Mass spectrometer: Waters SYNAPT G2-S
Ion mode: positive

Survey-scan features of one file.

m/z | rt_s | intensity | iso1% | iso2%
191.937 | 268 | 4.0e2 | - | -
258.884 | 268 | 1.4e2 | - | -
90.970 | 268 | 1.3e2 | - | -
122.052 | 268 | 1.2e2 | - | -
232.070 | 268 | 8.9e1 | - | -
172.127 | 268 | 2.0e2 | - | -
176.979 | 268 | 1.7e2 | - | -
284.240 | 268 | 1.4e2 | - | -
241.881 | 268 | 1.2e2 | - | -
115.972 | 268 | 1.1e2 | - | -
429.249 | 269 | 1.3e2 | - | -
102.085 | 269 | 1.0e2 | - | -
98.962 | 269 | 2.3e2 | - | -
391.264 | 269 | 1.5e2 | - | -
135.074 | 270 | 2.3e2 | - | -
126.981 | 270 | 2.0e2 | - | -
130.002 | 270 | 1.3e2 | - | -
197.124 | 271 | 3.6e2 | - | -
199.178 | 271 | 1.7e2 | - | -
158.970 | 271 | 1.1e2 | - | -
284.291 | 271 | 3.2e2 | - | -
145.029 | 271 | 2.5e2 | - | -
138.982 | 271 | 1.9e2 | - | -
140.062 | 271 | 1.7e2 | - | -
122.089 | 271 | 1.0e2 | - | -
104.002 | 272 | 4.4e2 | - | -
141.929 | 272 | 1.9e2 | - | -
168.009 | 272 | 7.9e1 | - | -
177.953 | 272 | 7.8e1 | - | -
301.075 | 272 | 3.1e2 | - | -
118.079 | 272 | 1.6e2 | - | -
213.885 | 272 | 1.1e2 | - | -
268.909 | 273 | 3.5e2 | - | -
214.138 | 273 | 2.4e2 | - | -
183.110 | 274 | 3.9e2 | - | -
192.935 | 274 | 3.2e2 | - | -
156.955 | 274 | 2.0e2 | - | -
156.072 | 274 | 9.7e1 | - | -
142.959 | 275 | 2.4e2 | - | -
192.943 | 275 | 1.8e2 | - | -
116.924 | 275 | 1.1e2 | - | -
102.121 | 275 | 9.7e1 | - | -
229.138 | 275 | 9.1e1 | - | -
230.887 | 275 | 4.3e2 | - | -
184.988 | 275 | 2.2e2 | - | -
92.959 | 275 | 1.3e2 | - | -
367.267 | 275 | 1.2e2 | - | -
174.077 | 275 | 9.9e1 | - | -
312.327 | 277 | 4.6e2 | - | -
125.980 | 277 | 2.6e2 | - | -
154.976 | 277 | 2.1e2 | - | -
141.978 | 277 | 1.8e2 | - | -
384.273 | 277 | 1.4e2 | - | -
384.265 | 277 | 1.4e2 | - | -
383.263 | 278 | 1.7e2 | - | -
136.915 | 278 | 1.6e2 | - | -
280.871 | 278 | 1.3e2 | - | -
199.176 | 278 | 4.2e2 | - | -
174.145 | 278 | 2.1e2 | - | -
285.302 | 278 | 1.3e2 | - | -
140.985 | 278 | 6.6e1 | - | -
127.973 | 279 | 3.4e2 | - | -
233.096 | 279 | 2.3e2 | - | -
157.997 | 279 | 2.1e2 | - | -
137.958 | 280 | 4.3e2 | - | -
126.966 | 280 | 2.7e2 | - | -
140.959 | 280 | 2.5e2 | - | -
199.145 | 280 | 1.9e2 | - | -
325.868 | 280 | 1.1e2 | - | -
209.975 | 280 | 9.5e1 | - | -
140.996 | 280 | 3.6e2 | - | -
116.970 | 280 | 2.8e2 | - | -
111.085 | 280 | 2.1e2 | - | -
82.007 | 280 | 1.9e2 | - | -
135.987 | 280 | 9.7e1 | - | -
113.066 | 281 | 1.0e2 | - | -
116.023 | 281 | 9.9e1 | - | -
102.006 | 282 | 5.0e2 | - | -
170.973 | 282 | 3.5e2 | - | -
149.018 | 282 | 2.7e2 | - | -
140.962 | 282 | 2.4e2 | - | -
184.880 | 282 | 1.6e2 | - | -
218.924 | 282 | 1.1e2 | - | -
193.924 | 282 | 2.5e2 | - | -
131.944 | 282 | 1.6e2 | - | -
93.967 | 282 | 1.1e2 | - | -
122.090 | 282 | 8.8e1 | - | -
136.927 | 283 | 3.6e2 | - | -
247.886 | 283 | 1.5e2 | - | -
169.923 | 283 | 7.4e1 | - | -
156.038 | 283 | 3.3e2 | - | -
90.969 | 283 | 2.2e2 | - | -
179.059 | 284 | 2.7e2 | - | -
177.123 | 284 | 2.1e2 | - | -
163.033 | 284 | 2.1e2 | - | -
138.985 | 284 | 1.4e2 | - | -
258.884 | 284 | 1.3e2 | - | -
112.965 | 284 | 1.3e2 | - | -
168.949 | 284 | 1.2e2 | - | -
192.944 | 284 | 1.9e2 | - | -
